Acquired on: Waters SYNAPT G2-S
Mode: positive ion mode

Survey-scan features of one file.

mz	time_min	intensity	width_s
614.446	8.42	2.2e3	3
810.425	8.42	8.9e2	58
506.314	8.42	3.5e2	10
358.367	8.43	2.6e3	3
542.438	8.43	3.8e2	10
227.201	8.45	5.1e3	4
438.340	8.45	9.9e2	3
556.442	8.45	5.7e2	10
508.375	8.47	4.7e3	4
597.082	8.47	4.1e3	3
613.058	8.47	2.7e3	3
228.232	8.47	2.7e3	4
575.101	8.47	2.6e3	3
283.224	8.47	2.3e3	4
355.245	8.47	1.5e3	3
369.383	8.47	1.0e3	4
766.530	8.47	8.5e2	4
499.405	8.47	4.6e2	3
468.390	8.47	3.9e2	9
722.503	8.48	1.1e3	4
686.465	8.48	6.4e2	4
678.482	8.48	5.4e2	6
327.251	8.48	5.3e2	7
730.496	8.48	4.1e2	4
215.126	8.48	3.5e2	13
634.453	8.50	2.2e3	4
642.441	8.50	6.9e2	5
590.426	8.52	2.8e3	4
313.214	8.52	1.9e3	4
688.474	8.52	6.1e2	9
329.187	8.52	5.4e2	6
598.416	8.52	5.3e2	4
291.230	8.52	4.7e2	6
194.118	8.52	3.9e2	49
269.248	8.52	3.6e2	8
301.074	8.52	3.6e2	9
546.399	8.54	3.4e3	4
502.373	8.54	2.6e3	4
331.224	8.54	2.5e3	5
458.347	8.54	1.7e3	4
441.320	8.54	1.2e3	6
375.250	8.54	1.1e3	5
397.293	8.54	9.9e2	4
391.225	8.54	8.1e2	4
347.198	8.54	7.8e2	6
271.153	8.54	6.1e2	5
810.435	8.54	5.3e2	9
529.373	8.54	3.8e2	6
355.332	8.54	3.6e2	4
268.300	8.55	1.7e3	3
227.129	8.55	4.5e2	7
414.320	8.55	4.1e2	4
327.100	8.55	3.6e2	10
566.381	8.57	8.4e3	6
622.407	8.57	2.7e3	3
588.363	8.57	6.3e2	5
595.418	8.57	4.3e2	8
814.555	8.57	3.5e2	5
311.295	8.59	2.0e3	4
350.266	8.59	2.0e3	8
282.279	8.59	9.9e2	7
595.371	8.59	6.2e2	6
639.395	8.59	3.5e2	4
557.410	8.59	3.5e2	19
309.204	8.60	1.4e3	6
379.225	8.60	7.1e2	6
363.250	8.63	2.0e3	6
522.596	8.63	1.2e3	24
485.352	8.63	1.0e3	7
337.273	8.63	7.6e2	35
551.342	8.63	5.3e2	4
495.349	8.63	5.3e2	16
311.125	8.63	4.2e2	12
428.372	8.65	1.2e3	10
369.347	8.65	1.2e3	5
366.241	8.65	7.0e2	6
407.275	8.65	4.8e2	7
312.362	8.67	7.5e3	4
592.397	8.67	1.1e3	6
579.292	8.67	7.4e2	22
315.229	8.67	6.6e2	5
746.568	8.67	5.4e2	10
496.374	8.67	3.9e2	9
400.378	8.68	3.9e3	4
297.240	8.68	2.9e3	5
776.571	8.68	1.8e3	5
305.245	8.68	5.7e2	24
790.587	8.68	5.2e2	13
732.544	8.70	2.1e3	5
228.232	8.70	8.7e2	5
571.458	8.70	6.0e2	25
399.213	8.70	4.9e2	17
688.518	8.72	3.2e3	6
600.473	8.72	1.1e3	9
952.734	8.72	3.6e2	19
600.467	8.74	8.0e3	5
644.493	8.74	4.0e3	3
514.374	8.74	3.6e2	23
672.526	8.75	1.5e3	4
527.435	8.75	7.8e2	10
